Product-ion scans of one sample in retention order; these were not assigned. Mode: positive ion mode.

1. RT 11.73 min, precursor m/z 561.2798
mz 561.2858 intens 100
mz 532.2465 intens 30
mz 476.2174 intens 16
mz 533.2523 intens 14
mz 504.2528 intens 13
mz 505.2552 intens 8
mz 559.3924 intens 6
mz 477.2226 intens 6
mz 503.1977 intens 6
mz 506.2556 intens 5
mz 517.2540 intens 4
mz 487.2462 intens 4
mz 503.2484 intens 4
mz 490.2270 intens 4
mz 557.4371 intens 4
mz 461.1945 intens 4
mz 473.2020 intens 4
mz 488.2552 intens 4
mz 448.2625 intens 3
mz 189.1356 intens 3
mz 179.0390 intens 3
mz 285.1022 intens 3

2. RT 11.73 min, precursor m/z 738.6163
mz 738.6210 intens 100
mz 500.3988 intens 29
mz 734.5879 intens 21
mz 236.1493 intens 20
mz 735.5070 intens 18
mz 736.5795 intens 17
mz 474.3770 intens 17
mz 144.1022 intens 16
mz 501.4010 intens 16
mz 735.5938 intens 15
mz 701.5737 intens 15
mz 475.3816 intens 13
mz 502.4095 intens 12
mz 699.5708 intens 12
mz 380.3166 intens 11
mz 702.5916 intens 10
mz 736.5168 intens 10
mz 271.0824 intens 9
mz 414.3385 intens 9
mz 464.3542 intens 8
mz 572.5358 intens 8
mz 460.3953 intens 7

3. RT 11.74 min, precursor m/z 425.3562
mz 425.3600 intens 100
mz 411.3640 intens 4
mz 145.1031 intens 4
mz 159.1180 intens 4
mz 125.1295 intens 3
mz 135.1174 intens 3
mz 97.0992 intens 3
mz 369.3167 intens 3
mz 133.0997 intens 3
mz 215.1438 intens 3
mz 247.2457 intens 3
mz 405.3206 intens 2
mz 121.0970 intens 2
mz 119.0847 intens 2
mz 157.1009 intens 2
mz 173.1275 intens 2
mz 105.0676 intens 2
mz 423.3632 intens 2
mz 185.1280 intens 2
mz 407.3819 intens 2
mz 177.1300 intens 2
mz 109.1012 intens 2

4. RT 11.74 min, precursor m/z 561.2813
mz 561.2858 intens 100
mz 532.2455 intens 26
mz 533.2449 intens 17
mz 504.2480 intens 15
mz 476.2222 intens 12
mz 477.2231 intens 9
mz 505.2521 intens 8
mz 503.2027 intens 7
mz 489.2245 intens 7
mz 475.2141 intens 6
mz 514.2456 intens 6
mz 559.3866 intens 6
mz 559.4552 intens 6
mz 473.1892 intens 6
mz 488.2129 intens 5
mz 517.2491 intens 5
mz 461.2302 intens 5
mz 478.2698 intens 4
mz 516.2469 intens 4
mz 515.2468 intens 4
mz 490.2328 intens 4
mz 535.2832 intens 4

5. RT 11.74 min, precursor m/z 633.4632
mz 633.4706 intens 100
mz 177.0548 intens 55
mz 561.2842 intens 30
mz 562.2921 intens 15
mz 145.0272 intens 15
mz 631.4391 intens 8
mz 178.0570 intens 7
mz 617.4371 intens 6
mz 563.2983 intens 6
mz 533.2512 intens 6
mz 577.4539 intens 5
mz 460.2179 intens 5
mz 461.2316 intens 4
mz 564.2980 intens 4
mz 631.5035 intens 4
mz 614.5106 intens 4
mz 618.4405 intens 4
mz 630.4266 intens 3
mz 535.2676 intens 3
mz 142.0588 intens 3
mz 573.4830 intens 3
mz 463.2508 intens 3

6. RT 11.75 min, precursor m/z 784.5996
mz 784.6068 intens 100
mz 782.5895 intens 45
mz 780.5756 intens 12
mz 522.3777 intens 12
mz 781.5735 intens 12
mz 184.0703 intens 10
mz 638.5034 intens 8
mz 474.3776 intens 6
mz 520.3639 intens 5
mz 738.5677 intens 5
mz 782.6854 intens 5
mz 200.1319 intens 5
mz 203.1818 intens 5
mz 498.3718 intens 4
mz 236.1467 intens 4
mz 260.1514 intens 4
mz 781.5059 intens 4
mz 528.3936 intens 4
mz 504.3701 intens 4
mz 637.4949 intens 4
mz 472.3594 intens 4
mz 480.3622 intens 4

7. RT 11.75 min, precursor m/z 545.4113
mz 545.4169 intens 100
mz 293.1324 intens 11
mz 171.0621 intens 6
mz 543.4608 intens 5
mz 232.1395 intens 4
mz 543.5341 intens 4
mz 420.2786 intens 4
mz 247.2031 intens 4
mz 543.3478 intens 4
mz 177.0540 intens 4
mz 419.2785 intens 3
mz 142.0638 intens 3
mz 399.2846 intens 3
mz 528.4803 intens 3

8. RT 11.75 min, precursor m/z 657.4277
mz 657.4338 intens 100
mz 654.5308 intens 16
mz 655.4632 intens 16
mz 223.1476 intens 14
mz 269.1552 intens 10
mz 335.2718 intens 10
mz 600.4423 intens 10
mz 335.2415 intens 10
mz 577.4465 intens 9
mz 354.1982 intens 8
mz 147.0793 intens 8
mz 403.2290 intens 8
mz 529.3755 intens 8
mz 245.1374 intens 8
mz 247.2107 intens 7
mz 430.3505 intens 7
mz 655.3116 intens 7
mz 224.1537 intens 7
mz 272.1197 intens 7
mz 193.0504 intens 7
mz 654.4487 intens 7
mz 441.3056 intens 6

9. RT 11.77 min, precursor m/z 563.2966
mz 563.3022 intens 100
mz 561.2851 intens 21
mz 535.2733 intens 14
mz 435.2513 intens 9
mz 447.2178 intens 7
mz 536.3039 intens 5
mz 532.2480 intens 5
mz 461.2313 intens 5
mz 504.2486 intens 5
mz 533.2533 intens 4
mz 507.2720 intens 3
mz 517.2555 intens 3
mz 505.2595 intens 3
mz 436.2557 intens 3
mz 434.2465 intens 3
mz 534.2554 intens 3
mz 518.2648 intens 2
mz 433.2048 intens 2
mz 476.2217 intens 2
mz 561.3959 intens 2
mz 462.2322 intens 2
mz 434.2073 intens 2

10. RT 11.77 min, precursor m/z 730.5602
mz 730.5598 intens 100
mz 698.5562 intens 52
mz 684.5399 intens 42
mz 685.5466 intens 27
mz 699.5627 intens 23
mz 474.3770 intens 22
mz 236.1490 intens 20
mz 498.3740 intens 18
mz 184.0717 intens 15
mz 468.3313 intens 14
mz 472.3665 intens 13
mz 701.5729 intens 13
mz 470.3480 intens 11
mz 728.5645 intens 11
mz 496.3628 intens 9
mz 446.3435 intens 8
mz 456.3667 intens 8
mz 144.1014 intens 7
mz 494.3497 intens 7
mz 700.5643 intens 6
mz 475.3841 intens 6
mz 686.5487 intens 6

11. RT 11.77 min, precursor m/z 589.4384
mz 589.4434 intens 100
mz 503.2449 intens 22
mz 561.2872 intens 13
mz 549.2842 intens 8
mz 313.2736 intens 6
mz 479.2678 intens 6
mz 420.2337 intens 5
mz 565.3454 intens 5
mz 461.2324 intens 5
mz 447.2122 intens 4
mz 587.4191 intens 4
mz 193.0508 intens 4
mz 175.0404 intens 4
mz 504.2501 intens 3
mz 175.1493 intens 3
mz 207.0587 intens 3
mz 133.0677 intens 3
mz 239.2352 intens 3
mz 489.2227 intens 3
mz 383.2085 intens 3
mz 463.3006 intens 3
mz 586.4237 intens 3

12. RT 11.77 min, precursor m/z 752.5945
mz 750.5858 intens 100
mz 474.3779 intens 80
mz 734.5897 intens 72
mz 752.6012 intens 50
mz 735.5944 intens 41
mz 236.1488 intens 38
mz 496.3625 intens 22
mz 475.3814 intens 19
mz 456.3689 intens 17
mz 749.6003 intens 16
mz 512.3574 intens 14
mz 749.5597 intens 13
mz 494.3455 intens 13
mz 736.5980 intens 12
mz 478.3569 intens 11
mz 748.5836 intens 10
mz 449.2851 intens 9
mz 460.4005 intens 8
mz 498.3624 intens 8
mz 476.3827 intens 8
mz 325.1892 intens 8
mz 711.3950 intens 7

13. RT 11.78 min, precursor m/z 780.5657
mz 778.5823 intens 100
mz 474.3772 intens 36
mz 236.1495 intens 34
mz 777.5786 intens 18
mz 776.5945 intens 18
mz 540.3435 intens 17
mz 475.3850 intens 17
mz 522.3687 intens 14
mz 456.3601 intens 11
mz 498.3725 intens 11
mz 184.0707 intens 10
mz 162.1117 intens 10
mz 144.1035 intens 10
mz 501.3909 intens 10
mz 500.3932 intens 9
mz 760.6086 intens 9
mz 778.4769 intens 9
mz 218.1346 intens 8
mz 541.3679 intens 8
mz 523.3746 intens 8
mz 128.1066 intens 7
mz 480.3663 intens 7

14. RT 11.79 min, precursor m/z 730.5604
mz 730.5611 intens 100
mz 698.5559 intens 63
mz 236.1492 intens 48
mz 684.5393 intens 35
mz 474.3793 intens 29
mz 699.5557 intens 26
mz 472.3649 intens 22
mz 468.3333 intens 16
mz 470.3447 intens 14
mz 728.5623 intens 14
mz 685.5439 intens 13
mz 498.3751 intens 12
mz 475.3854 intens 11
mz 339.0866 intens 11
mz 184.0744 intens 10
mz 700.5639 intens 10
mz 701.5692 intens 10
mz 494.3474 intens 9
mz 144.1021 intens 8
mz 460.3294 intens 8
mz 469.3281 intens 7
mz 496.3606 intens 7

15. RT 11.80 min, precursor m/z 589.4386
mz 589.4428 intens 100
mz 503.2438 intens 66
mz 549.2847 intens 28
mz 561.2842 intens 15
mz 504.2439 intens 13
mz 565.2819 intens 11
mz 420.2310 intens 7
mz 550.2859 intens 7
mz 488.2234 intens 7
mz 461.2329 intens 6
mz 521.2938 intens 6
mz 479.2608 intens 5
mz 521.2440 intens 4
mz 421.2365 intens 4
mz 449.2651 intens 4
mz 177.0913 intens 4
mz 492.2208 intens 4
mz 477.1977 intens 3
mz 562.2847 intens 3
mz 446.2108 intens 3
mz 475.2458 intens 3
mz 313.2710 intens 3

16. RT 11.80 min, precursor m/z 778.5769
mz 778.5806 intens 100
mz 474.3802 intens 36
mz 236.1488 intens 20
mz 776.5905 intens 19
mz 540.3510 intens 15
mz 144.1018 intens 9
mz 475.3819 intens 8
mz 456.3706 intens 8
mz 760.6032 intens 7
mz 541.3554 intens 6
mz 520.3605 intens 6
mz 496.3604 intens 5
mz 498.3774 intens 5
mz 500.3966 intens 5
mz 736.5648 intens 5
mz 761.6103 intens 5
mz 775.6398 intens 5
mz 524.3622 intens 4
mz 528.3900 intens 4
mz 758.5933 intens 4
mz 775.5715 intens 4
mz 522.3448 intens 4

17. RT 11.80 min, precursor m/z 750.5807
mz 750.5864 intens 100
mz 474.3776 intens 59
mz 734.5902 intens 52
mz 236.1497 intens 46
mz 735.5958 intens 23
mz 746.5910 intens 17
mz 747.6002 intens 16
mz 475.3802 intens 16
mz 748.5837 intens 14
mz 496.3625 intens 13
mz 512.3545 intens 12
mz 456.3641 intens 9
mz 476.3858 intens 9
mz 513.3558 intens 8
mz 184.0737 intens 8
mz 494.3495 intens 8
mz 736.6026 intens 7
mz 497.3580 intens 6
mz 478.3466 intens 6
mz 238.1570 intens 5
mz 733.5824 intens 5
mz 361.0704 intens 5

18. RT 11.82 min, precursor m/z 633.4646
mz 633.4697 intens 100
mz 561.2827 intens 16
mz 177.0535 intens 12
mz 562.2892 intens 9
mz 563.2995 intens 7
mz 461.2349 intens 4
mz 533.2557 intens 3
mz 474.2296 intens 3
mz 630.5070 intens 3
mz 113.0555 intens 2
mz 631.5511 intens 2
mz 145.0272 intens 2
mz 607.2870 intens 2
mz 506.2645 intens 2
mz 631.4794 intens 2
mz 535.2722 intens 2
mz 617.4548 intens 2
mz 231.1072 intens 2
mz 631.4270 intens 2
mz 534.2449 intens 2
mz 146.0306 intens 2
mz 380.2063 intens 2

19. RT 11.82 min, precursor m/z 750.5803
mz 750.5856 intens 100
mz 474.3790 intens 54
mz 734.5936 intens 41
mz 236.1478 intens 37
mz 735.5897 intens 25
mz 496.3654 intens 20
mz 748.5776 intens 16
mz 747.5935 intens 16
mz 512.3551 intens 12
mz 494.3469 intens 11
mz 475.3797 intens 10
mz 746.5978 intens 9
mz 457.3741 intens 8
mz 460.3923 intens 6
mz 736.5999 intens 6
mz 497.3619 intens 5
mz 478.3495 intens 5
mz 711.3834 intens 5
mz 488.3595 intens 4
mz 737.6008 intens 4
mz 313.2682 intens 4
mz 390.2420 intens 4

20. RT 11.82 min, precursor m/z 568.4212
mz 565.3081 intens 100
mz 566.3108 intens 52
mz 568.4264 intens 45
mz 537.2842 intens 28
mz 441.3204 intens 23
mz 537.3071 intens 17
mz 253.0710 intens 16
mz 476.3636 intens 16
mz 211.1430 intens 15
mz 435.2478 intens 15
mz 225.1614 intens 15
mz 145.0991 intens 14
mz 309.1329 intens 14
mz 175.1479 intens 13
mz 159.1171 intens 12
mz 449.2640 intens 12
mz 538.3173 intens 12
mz 564.3024 intens 12
mz 315.1810 intens 11
mz 536.2831 intens 11
mz 187.1548 intens 11
mz 439.2788 intens 11

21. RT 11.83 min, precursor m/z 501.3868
mz 501.3906 intens 100
mz 255.2029 intens 6
mz 268.1512 intens 6
mz 251.0388 intens 6
mz 163.1507 intens 6
mz 115.0371 intens 6
mz 155.1055 intens 6
mz 499.3724 intens 5
mz 309.1148 intens 5
mz 109.1005 intens 5
mz 241.2221 intens 4
mz 463.4014 intens 4
mz 481.4603 intens 4
mz 445.4073 intens 4
mz 498.3828 intens 4

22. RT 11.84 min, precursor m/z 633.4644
mz 633.4711 intens 100
mz 177.0539 intens 6
mz 563.3062 intens 3
mz 561.2814 intens 2
mz 142.0643 intens 2
mz 115.0884 intens 2
mz 631.4320 intens 2
mz 171.0632 intens 2
mz 486.3540 intens 2
mz 562.2855 intens 1
mz 562.3495 intens 1
mz 631.8297 intens 1
mz 617.4349 intens 1
mz 127.0389 intens 1
mz 131.0860 intens 1
mz 599.8600 intens 1
mz 156.0725 intens 1
mz 145.0259 intens 1
mz 324.1844 intens 1
mz 533.2551 intens 1
mz 630.4686 intens 1
mz 521.3051 intens 1

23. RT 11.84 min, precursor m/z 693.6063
mz 693.6121 intens 100
mz 352.2837 intens 47
mz 691.4426 intens 26
mz 691.6009 intens 16
mz 353.2863 intens 12
mz 380.3126 intens 10
mz 251.0914 intens 9
mz 611.4797 intens 9
mz 411.3636 intens 8
mz 690.5672 intens 8
mz 115.0851 intens 8
mz 237.2198 intens 8
mz 632.4212 intens 7
mz 354.2878 intens 7
mz 690.4650 intens 6
mz 497.3721 intens 6
mz 370.2951 intens 6
mz 451.1758 intens 6
mz 690.5049 intens 6
mz 269.1039 intens 5
mz 409.3471 intens 5
mz 306.2784 intens 5

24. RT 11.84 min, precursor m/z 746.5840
mz 746.5928 intens 100
mz 474.3817 intens 30
mz 550.5168 intens 21
mz 568.5291 intens 18
mz 236.1506 intens 18
mz 569.5334 intens 17
mz 512.3590 intens 15
mz 744.5734 intens 14
mz 324.3260 intens 13
mz 109.1024 intens 12
mz 742.5639 intens 11
mz 551.5239 intens 11
mz 743.6153 intens 8
mz 570.5304 intens 7
mz 732.5927 intens 7
mz 456.3717 intens 7
mz 237.1500 intens 7
mz 571.5532 intens 7
mz 147.1142 intens 7
mz 734.5873 intens 7
mz 325.3252 intens 6
mz 552.5328 intens 6

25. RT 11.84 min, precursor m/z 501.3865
mz 501.3891 intens 100
mz 499.3342 intens 7
mz 309.1197 intens 5
mz 219.2158 intens 5
mz 189.0205 intens 4
mz 485.3543 intens 3
mz 462.4359 intens 3
mz 463.4114 intens 3
mz 375.2450 intens 3

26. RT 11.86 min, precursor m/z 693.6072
mz 693.6133 intens 100
mz 691.4368 intens 40
mz 352.2830 intens 40
mz 251.0898 intens 20
mz 380.3132 intens 19
mz 205.0859 intens 16
mz 353.2886 intens 14
mz 691.5016 intens 13
mz 252.0961 intens 8
mz 237.2177 intens 7
mz 690.5018 intens 7
mz 411.3593 intens 6
mz 233.0765 intens 6
mz 307.1552 intens 6
mz 116.0710 intens 5
mz 460.3533 intens 5
mz 691.5984 intens 5
mz 109.0983 intens 5
mz 115.0885 intens 5
mz 519.2911 intens 5
mz 439.3910 intens 4
mz 381.3181 intens 4

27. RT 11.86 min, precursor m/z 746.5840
mz 746.5904 intens 100
mz 474.3792 intens 35
mz 568.5293 intens 22
mz 306.3183 intens 19
mz 551.5189 intens 17
mz 512.3646 intens 15
mz 550.5172 intens 14
mz 569.5317 intens 14
mz 236.1495 intens 14
mz 744.5684 intens 13
mz 324.3250 intens 12
mz 456.3689 intens 10
mz 144.1018 intens 8
mz 494.3445 intens 8
mz 727.5588 intens 6
mz 475.3846 intens 6
mz 570.5383 intens 6
mz 184.0758 intens 5
mz 514.3808 intens 5
mz 743.6371 intens 5
mz 219.1393 intens 5
mz 598.5039 intens 5

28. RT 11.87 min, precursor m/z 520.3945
mz 520.3996 intens 100
mz 250.1429 intens 37
mz 191.1080 intens 16
mz 251.1519 intens 14
mz 518.3814 intens 12
mz 296.1462 intens 11
mz 408.2682 intens 8
mz 149.0970 intens 8
mz 271.1527 intens 8
mz 294.3128 intens 8
mz 232.1312 intens 7
mz 278.1383 intens 6
mz 204.1398 intens 6
mz 518.4175 intens 6
mz 333.8979 intens 6
mz 397.2956 intens 6
mz 517.3747 intens 5
mz 190.1283 intens 5
mz 209.0801 intens 4
mz 195.1066 intens 4
mz 121.1020 intens 4
mz 133.1042 intens 4

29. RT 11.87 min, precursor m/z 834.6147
mz 834.6195 intens 100
mz 832.6125 intens 68
mz 236.1470 intens 27
mz 804.5839 intens 17
mz 474.3883 intens 14
mz 673.4625 intens 12
mz 184.0724 intens 11
mz 448.3248 intens 11
mz 806.5803 intens 11
mz 732.5603 intens 10
mz 803.5981 intens 10
mz 169.1210 intens 10
mz 670.5242 intens 9
mz 746.5291 intens 9
mz 320.1597 intens 9
mz 830.4405 intens 9
mz 195.0674 intens 8
mz 311.8304 intens 8
mz 502.3340 intens 8
mz 684.5381 intens 8
mz 791.6016 intens 8
mz 831.5184 intens 8

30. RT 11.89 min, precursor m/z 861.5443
mz 527.3021 intens 100
mz 471.2355 intens 70
mz 693.3585 intens 67
mz 415.1767 intens 63
mz 749.4226 intens 52
mz 861.5523 intens 40
mz 528.3014 intens 37
mz 750.4240 intens 36
mz 731.4172 intens 33
mz 675.3533 intens 33
mz 472.2429 intens 33
mz 149.0595 intens 31
mz 416.1765 intens 29
mz 732.4138 intens 27
mz 163.1112 intens 26
mz 637.3026 intens 24
mz 858.6108 intens 23
mz 694.3635 intens 21
mz 858.5308 intens 20
mz 563.2255 intens 18
mz 695.3656 intens 18
mz 321.1327 intens 16

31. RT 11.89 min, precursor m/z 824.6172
mz 824.6238 intens 100
mz 778.5793 intens 67
mz 474.3796 intens 51
mz 540.3555 intens 34
mz 822.6147 intens 32
mz 779.5840 intens 31
mz 236.1483 intens 23
mz 475.3804 intens 21
mz 776.5623 intens 21
mz 821.6135 intens 16
mz 790.5917 intens 14
mz 456.3664 intens 12
mz 820.6219 intens 10
mz 780.5812 intens 8
mz 539.3445 intens 8
mz 777.5709 intens 8
mz 476.3888 intens 8
mz 541.3565 intens 8
mz 144.1082 intens 7
mz 549.2546 intens 7
mz 736.5547 intens 7
mz 788.5986 intens 6

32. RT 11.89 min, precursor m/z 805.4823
mz 522.3752 intens 100
mz 504.3716 intens 78
mz 778.5805 intens 67
mz 184.0712 intens 51
mz 472.2378 intens 43
mz 415.1793 intens 42
mz 144.1037 intens 41
mz 474.3872 intens 41
mz 528.3043 intens 37
mz 693.3679 intens 37
mz 637.3065 intens 35
mz 638.3053 intens 35
mz 527.2985 intens 34
mz 523.3856 intens 33
mz 236.1476 intens 33
mz 416.1869 intens 28
mz 471.2395 intens 27
mz 581.2345 intens 27
mz 498.3795 intens 27
mz 803.5674 intens 26
mz 500.4005 intens 25
mz 365.1989 intens 24

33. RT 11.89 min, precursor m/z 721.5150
mz 719.6283 intens 100
mz 721.5195 intens 74
mz 378.2993 intens 51
mz 437.3723 intens 22
mz 379.3034 intens 22
mz 719.4751 intens 16
mz 719.7118 intens 12
mz 718.5717 intens 9
mz 434.3738 intens 8
mz 717.3871 intens 8
mz 438.3818 intens 7
mz 149.1322 intens 7
mz 685.4352 intens 7
mz 322.2057 intens 6
mz 719.5513 intens 6
mz 378.0614 intens 6
mz 352.3496 intens 6
mz 291.0601 intens 5
mz 717.5280 intens 5
mz 474.3833 intens 5
mz 411.3517 intens 5
mz 313.2954 intens 5

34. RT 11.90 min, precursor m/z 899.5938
mz 219.1749 intens 100
mz 899.6000 intens 57
mz 220.1749 intens 16
mz 221.1799 intens 6
mz 205.1227 intens 6
mz 897.6854 intens 5
mz 575.2615 intens 5
mz 146.1155 intens 5
mz 852.5948 intens 4
mz 897.5831 intens 4
mz 203.1462 intens 4
mz 309.2769 intens 4
mz 895.6203 intens 4

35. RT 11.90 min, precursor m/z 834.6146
mz 834.6224 intens 100
mz 832.6150 intens 82
mz 802.6348 intens 18
mz 803.6240 intens 14
mz 144.0991 intens 12
mz 474.3761 intens 11
mz 500.4003 intens 11
mz 463.2960 intens 10
mz 729.5034 intens 9
mz 113.1297 intens 9
mz 475.3857 intens 9
mz 684.5336 intens 8
mz 831.4843 intens 8
mz 528.3978 intens 8
mz 831.5986 intens 8
mz 184.0743 intens 7
mz 572.3853 intens 7
mz 461.3765 intens 6
mz 724.5730 intens 6
mz 787.5895 intens 6
mz 804.6031 intens 6
mz 363.2498 intens 6

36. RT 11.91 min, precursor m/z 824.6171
mz 824.6230 intens 100
mz 474.3792 intens 61
mz 778.5815 intens 50
mz 779.5833 intens 26
mz 236.1495 intens 17
mz 475.3826 intens 14
mz 540.3462 intens 13
mz 822.6141 intens 13
mz 780.5867 intens 8
mz 456.3695 intens 7
mz 522.3404 intens 6
mz 457.3711 intens 5
mz 144.0993 intens 5
mz 820.6238 intens 5
mz 162.1093 intens 5
mz 541.3525 intens 4
mz 586.3902 intens 4
mz 476.3930 intens 4
mz 735.5598 intens 4
mz 538.3309 intens 4
mz 776.5690 intens 4
mz 777.5737 intens 3

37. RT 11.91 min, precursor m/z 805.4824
mz 527.3002 intens 100
mz 522.3778 intens 96
mz 415.1774 intens 93
mz 471.2359 intens 92
mz 523.3755 intens 74
mz 504.3670 intens 65
mz 163.1125 intens 60
mz 144.1029 intens 59
mz 693.3636 intens 56
mz 500.3907 intens 50
mz 778.5856 intens 49
mz 528.3038 intens 47
mz 637.2986 intens 47
mz 149.0615 intens 46
mz 474.3730 intens 46
mz 164.1129 intens 44
mz 581.2382 intens 43
mz 200.1263 intens 41
mz 540.3394 intens 40
mz 236.1486 intens 38
mz 162.1118 intens 38
mz 731.4108 intens 37

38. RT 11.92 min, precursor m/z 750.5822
mz 750.5894 intens 100
mz 474.3795 intens 59
mz 236.1521 intens 46
mz 496.3626 intens 31
mz 746.5927 intens 25
mz 734.5908 intens 24
mz 748.5954 intens 21
mz 747.5988 intens 19
mz 456.3690 intens 14
mz 512.3595 intens 12
mz 735.5964 intens 12
mz 457.3700 intens 10
mz 498.3845 intens 10
mz 494.3519 intens 10
mz 475.3783 intens 8
mz 144.1023 intens 8
mz 713.5764 intens 7
mz 478.3529 intens 7
mz 712.5718 intens 6
mz 527.3102 intens 6
mz 163.1077 intens 6
mz 415.1760 intens 6

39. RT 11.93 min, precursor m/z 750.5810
mz 750.5870 intens 100
mz 236.1492 intens 53
mz 474.3787 intens 43
mz 747.5942 intens 38
mz 496.3636 intens 30
mz 746.5864 intens 29
mz 512.3597 intens 23
mz 748.5893 intens 22
mz 734.5958 intens 21
mz 475.3802 intens 14
mz 478.3537 intens 12
mz 712.5717 intens 12
mz 498.3769 intens 12
mz 494.3513 intens 10
mz 408.2375 intens 9
mz 735.5965 intens 8
mz 456.3688 intens 8
mz 391.2799 intens 8
mz 513.3666 intens 7
mz 144.1006 intens 7
mz 476.3823 intens 7
mz 713.5751 intens 6

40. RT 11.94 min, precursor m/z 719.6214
mz 719.6266 intens 100
mz 378.3001 intens 36
mz 437.3740 intens 12
mz 236.1463 intens 9
mz 717.6202 intens 8
mz 379.3029 intens 7
mz 116.0721 intens 6
mz 332.2918 intens 6
mz 334.3128 intens 5
mz 438.3729 intens 5
mz 716.5489 intens 5
mz 263.2350 intens 5
mz 380.3102 intens 5
mz 432.3406 intens 4
mz 717.5546 intens 4
mz 717.5760 intens 4
mz 497.3736 intens 3
mz 201.1340 intens 3
mz 487.3852 intens 3
mz 685.5667 intens 3
mz 425.4298 intens 3
mz 589.3412 intens 3

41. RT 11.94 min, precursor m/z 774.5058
mz 774.5123 intens 100
mz 772.5027 intens 69
mz 474.3776 intens 56
mz 772.6039 intens 36
mz 771.4980 intens 34
mz 236.1471 intens 29
mz 714.4844 intens 27
mz 334.1625 intens 26
mz 540.3481 intens 25
mz 475.3830 intens 17
mz 522.3413 intens 13
mz 715.4958 intens 12
mz 288.1560 intens 11
mz 493.2751 intens 11
mz 541.3558 intens 11
mz 295.1194 intens 10
mz 277.1100 intens 10
mz 260.1653 intens 10
mz 519.2931 intens 10
mz 270.1568 intens 9
mz 498.3738 intens 9
mz 538.3341 intens 8

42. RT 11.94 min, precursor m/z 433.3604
mz 433.3643 intens 100
mz 179.1054 intens 19
mz 180.1091 intens 10
mz 431.3557 intens 9
mz 263.0883 intens 8
mz 349.3430 intens 7
mz 125.0556 intens 6
mz 133.1016 intens 5
mz 144.1010 intens 5
mz 161.0927 intens 5
mz 169.0617 intens 5
mz 121.1041 intens 5

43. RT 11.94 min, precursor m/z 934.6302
mz 934.6360 intens 100
mz 527.3007 intens 70
mz 471.2343 intens 65
mz 219.1748 intens 62
mz 805.4825 intens 39
mz 581.2389 intens 35
mz 472.2442 intens 35
mz 416.1870 intens 32
mz 564.2328 intens 32
mz 931.6641 intens 32
mz 563.2174 intens 30
mz 750.4372 intens 27
mz 528.3064 intens 25
mz 619.2792 intens 24
mz 415.1736 intens 24
mz 932.5930 intens 24
mz 430.2181 intens 20
mz 749.4190 intens 20
mz 675.3594 intens 19
mz 932.9841 intens 18
mz 844.5666 intens 18
mz 931.5703 intens 17

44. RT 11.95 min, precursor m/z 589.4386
mz 589.4427 intens 100
mz 587.4630 intens 13
mz 211.0639 intens 7
mz 186.0857 intens 4
mz 236.1491 intens 4
mz 149.1313 intens 4
mz 131.0844 intens 3
mz 337.1596 intens 3
mz 587.4133 intens 3
mz 135.1142 intens 3
mz 250.1770 intens 3
mz 586.5016 intens 3
mz 199.0927 intens 3
mz 463.2963 intens 3
mz 119.0851 intens 3
mz 156.0757 intens 3
mz 111.0407 intens 2
mz 479.2684 intens 2
mz 307.1178 intens 2
mz 363.1872 intens 2
mz 161.1326 intens 2
mz 263.2395 intens 2

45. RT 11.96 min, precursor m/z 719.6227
mz 719.6286 intens 100
mz 378.2998 intens 47
mz 437.3726 intens 16
mz 379.3029 intens 14
mz 116.0702 intens 12
mz 380.3105 intens 6
mz 438.3680 intens 6
mz 263.2386 intens 5
mz 121.0961 intens 5
mz 717.5079 intens 5
mz 280.2618 intens 4
mz 717.5990 intens 4
mz 716.5793 intens 4
mz 236.1455 intens 4
mz 716.5371 intens 3
mz 439.1581 intens 3
mz 458.3455 intens 3
mz 370.4387 intens 3
mz 607.3491 intens 3
mz 291.1884 intens 3
mz 381.2730 intens 3
mz 396.3043 intens 3

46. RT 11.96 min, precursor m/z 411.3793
mz 411.3836 intens 100
mz 393.3725 intens 42
mz 375.3629 intens 34
mz 365.3779 intens 27
mz 109.1021 intens 22
mz 394.3808 intens 20
mz 348.3619 intens 19
mz 347.3622 intens 14
mz 357.3499 intens 13
mz 111.1158 intens 13
mz 137.1342 intens 12
mz 193.1910 intens 12
mz 123.1157 intens 11
mz 163.1480 intens 11
mz 409.3407 intens 11
mz 181.1532 intens 10
mz 376.3612 intens 10
mz 283.2643 intens 10
mz 359.3779 intens 9
mz 377.3748 intens 9
mz 149.1354 intens 8
mz 224.2142 intens 8

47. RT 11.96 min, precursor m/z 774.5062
mz 774.5098 intens 100
mz 474.3790 intens 63
mz 772.5012 intens 43
mz 772.6049 intens 41
mz 771.5049 intens 38
mz 236.1477 intens 28
mz 334.1638 intens 17
mz 540.3577 intens 15
mz 714.4848 intens 14
mz 602.3560 intens 14
mz 288.1618 intens 12
mz 475.3814 intens 11
mz 277.1009 intens 11
mz 289.1645 intens 11
mz 491.2596 intens 10
mz 456.3661 intens 9
mz 316.1465 intens 8
mz 233.1097 intens 8
mz 522.3427 intens 8
mz 493.2716 intens 8
mz 242.1497 intens 7
mz 306.1677 intens 7

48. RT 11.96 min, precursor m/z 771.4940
mz 771.5021 intens 100
mz 714.4925 intens 32
mz 474.3771 intens 23
mz 288.1588 intens 22
mz 768.5892 intens 20
mz 334.1651 intens 17
mz 769.5746 intens 16
mz 769.5330 intens 16
mz 519.2845 intens 15
mz 306.1680 intens 15
mz 236.1474 intens 13
mz 491.2606 intens 12
mz 769.6252 intens 11
mz 332.1491 intens 11
mz 715.4898 intens 11
mz 686.4938 intens 10
mz 542.3455 intens 10
mz 352.1768 intens 10
mz 289.1623 intens 9
mz 602.4485 intens 9
mz 655.4744 intens 9
mz 270.1479 intens 9

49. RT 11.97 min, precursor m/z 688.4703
mz 251.0903 intens 100
mz 269.1023 intens 72
mz 688.4761 intens 60
mz 233.0809 intens 38
mz 187.0746 intens 34
mz 631.4189 intens 31
mz 686.4551 intens 23
mz 325.1648 intens 21
mz 459.2734 intens 21
mz 205.0842 intens 20
mz 571.3977 intens 19
mz 519.2906 intens 17
mz 252.0955 intens 16
mz 632.4150 intens 16
mz 516.3276 intens 15
mz 307.1575 intens 12
mz 308.1497 intens 12
mz 352.2840 intens 11
mz 159.0796 intens 11
mz 215.0715 intens 11
mz 223.0934 intens 10
mz 574.3362 intens 10

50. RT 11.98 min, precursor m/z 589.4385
mz 589.4399 intens 100
mz 587.4667 intens 14
mz 586.5081 intens 11
mz 236.1494 intens 7
mz 419.2445 intens 7
mz 586.4100 intens 4
mz 211.0601 intens 4
mz 186.0851 intens 4
mz 259.2121 intens 3
mz 575.4601 intens 3
mz 557.4603 intens 3
mz 464.3068 intens 3
mz 569.4492 intens 3
mz 156.0729 intens 3
mz 233.1909 intens 3
mz 463.2975 intens 2
mz 480.3285 intens 2
mz 107.0842 intens 2
mz 187.1139 intens 2
mz 105.0717 intens 2
mz 335.2242 intens 2
mz 383.7316 intens 2

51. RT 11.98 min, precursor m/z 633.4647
mz 633.4688 intens 100
mz 631.4518 intens 11
mz 631.5406 intens 7
mz 155.0666 intens 6
mz 407.2103 intens 5
mz 236.1472 intens 5
mz 184.1046 intens 4
mz 596.4910 intens 4
mz 257.0520 intens 4
mz 381.1879 intens 4
mz 66.0238 intens 4
mz 177.0722 intens 4
mz 630.4120 intens 3
mz 243.1170 intens 3
mz 109.0993 intens 3
mz 507.3224 intens 3
mz 614.4963 intens 3
mz 262.2599 intens 3
mz 378.2230 intens 3
mz 230.1109 intens 3
mz 487.3622 intens 3

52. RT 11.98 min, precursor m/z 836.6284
mz 836.6335 intens 100
mz 834.6178 intens 40
mz 833.6057 intens 18
mz 474.3799 intens 12
mz 832.6130 intens 9
mz 833.4958 intens 8
mz 388.2407 intens 6
mz 610.6779 intens 6
mz 522.3604 intens 6
mz 532.3955 intens 5
mz 550.4148 intens 5
mz 215.1479 intens 5
mz 238.9427 intens 5
mz 445.2848 intens 5
mz 225.0490 intens 5
mz 302.2157 intens 4
mz 684.5387 intens 4
mz 203.1843 intens 4
mz 475.3810 intens 4
mz 790.5725 intens 4
mz 803.6212 intens 4
mz 329.2273 intens 4

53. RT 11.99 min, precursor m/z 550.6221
mz 550.6255 intens 100
mz 547.4250 intens 12
mz 298.3467 intens 11
mz 123.0783 intens 9
mz 469.3123 intens 8
mz 548.5173 intens 7
mz 312.2903 intens 7
mz 528.8450 intens 6
mz 166.1262 intens 6
mz 210.1793 intens 6
mz 327.2153 intens 6
mz 326.3081 intens 6
mz 535.4436 intens 5
mz 517.4249 intens 5
mz 536.5552 intens 5
mz 547.4924 intens 5

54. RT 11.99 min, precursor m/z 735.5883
mz 735.5897 intens 100
mz 732.5745 intens 91
mz 733.5768 intens 91
mz 731.5652 intens 36
mz 184.0754 intens 26
mz 500.3934 intens 19
mz 733.4872 intens 18
mz 474.3769 intens 17
mz 236.1499 intens 16
mz 498.3745 intens 16
mz 501.3979 intens 14
mz 473.3680 intens 13
mz 144.1000 intens 13
mz 702.6001 intens 12
mz 699.5586 intens 11
mz 701.5678 intens 11
mz 380.3130 intens 11
mz 237.1534 intens 10
mz 435.2355 intens 10
mz 495.3479 intens 10
mz 460.4072 intens 9
mz 457.3685 intens 9

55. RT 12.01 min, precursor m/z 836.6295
mz 836.6365 intens 100
mz 834.6134 intens 39
mz 833.6108 intens 17
mz 832.5978 intens 9
mz 791.5721 intens 8
mz 522.3796 intens 7
mz 200.1265 intens 6
mz 395.3849 intens 6
mz 834.4874 intens 5
mz 804.5999 intens 5
mz 503.3190 intens 5
mz 251.0988 intens 4
mz 504.3692 intens 4
mz 505.3582 intens 4
mz 833.5494 intens 4
mz 144.1024 intens 4
mz 328.3102 intens 4
mz 351.0962 intens 4
mz 474.3749 intens 4
mz 427.3622 intens 4
mz 832.5026 intens 4
mz 833.4990 intens 4

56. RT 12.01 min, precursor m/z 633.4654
mz 633.4682 intens 100
mz 631.4518 intens 19
mz 630.5119 intens 8
mz 300.2203 intens 7
mz 149.1354 intens 7
mz 159.1181 intens 6
mz 409.1756 intens 6
mz 574.4692 intens 5
mz 405.3266 intens 5
mz 273.2033 intens 5
mz 254.2086 intens 5
mz 614.4976 intens 5
mz 200.0986 intens 4
mz 155.0672 intens 4
mz 277.2159 intens 4
mz 631.2519 intens 4
mz 532.4595 intens 4
mz 559.2798 intens 4
mz 142.0599 intens 4
mz 614.5529 intens 4

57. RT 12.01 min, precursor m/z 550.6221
mz 550.6271 intens 100
mz 298.3484 intens 10
mz 159.1097 intens 7
mz 548.4554 intens 7
mz 197.1293 intens 6
mz 547.4785 intens 6
mz 487.3227 intens 6
mz 526.3421 intens 5
mz 143.0253 intens 5
mz 291.1719 intens 5
mz 127.1134 intens 4
mz 257.1894 intens 4
mz 311.2561 intens 4
mz 548.5460 intens 4
mz 141.0532 intens 4
mz 183.1161 intens 4
mz 203.1418 intens 4
mz 548.3458 intens 4
mz 109.1026 intens 4
mz 547.3391 intens 4
mz 297.2429 intens 3
mz 449.3286 intens 3

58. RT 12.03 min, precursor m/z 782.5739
mz 782.5807 intens 100
mz 639.5070 intens 35
mz 779.5858 intens 32
mz 236.1495 intens 32
mz 778.5827 intens 29
mz 474.3807 intens 25
mz 780.5833 intens 19
mz 475.3847 intens 14
mz 260.1478 intens 13
mz 600.4789 intens 13
mz 332.1705 intens 12
mz 584.4462 intens 12
mz 599.4776 intens 12
mz 456.3698 intens 11
mz 528.3888 intens 11
mz 679.5343 intens 10
mz 144.1002 intens 10
mz 274.1626 intens 9
mz 522.3757 intens 9
mz 237.1548 intens 9
mz 542.4075 intens 9
mz 628.4775 intens 9

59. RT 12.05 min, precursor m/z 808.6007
mz 808.6085 intens 100
mz 522.3798 intens 8
mz 806.5958 intens 8
mz 504.3667 intens 5
mz 184.0730 intens 4
mz 474.3784 intens 3
mz 144.1028 intens 2
mz 805.5836 intens 2
mz 778.5873 intens 2
mz 475.3802 intens 2
mz 505.3693 intens 2
mz 806.5142 intens 1
mz 163.1108 intens 1
mz 523.3852 intens 1
mz 805.4649 intens 1
mz 804.6038 intens 1
mz 165.0871 intens 1
mz 524.3826 intens 1
mz 540.3563 intens 1
mz 236.1484 intens 1
mz 665.5103 intens 1
mz 332.1730 intens 1

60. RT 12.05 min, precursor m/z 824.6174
mz 824.6226 intens 100
mz 778.5825 intens 44
mz 395.3884 intens 34
mz 474.3778 intens 26
mz 779.5856 intens 23
mz 540.3533 intens 15
mz 475.3796 intens 15
mz 822.6055 intens 11
mz 377.3820 intens 9
mz 236.1490 intens 9
mz 780.5910 intens 8
mz 502.4214 intens 8
mz 413.3991 intens 7
mz 586.3928 intens 7
mz 541.3530 intens 7
mz 396.3955 intens 6
mz 109.0992 intens 4
mz 476.3784 intens 4
mz 512.3289 intens 4
mz 414.4122 intens 4
mz 167.1395 intens 4
mz 568.3868 intens 4

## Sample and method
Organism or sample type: Cyanobacteria
Instrument: maXis
Preparation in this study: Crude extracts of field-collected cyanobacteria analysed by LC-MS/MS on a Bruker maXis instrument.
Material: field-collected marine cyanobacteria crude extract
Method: maXis LC-MS/MS
Title: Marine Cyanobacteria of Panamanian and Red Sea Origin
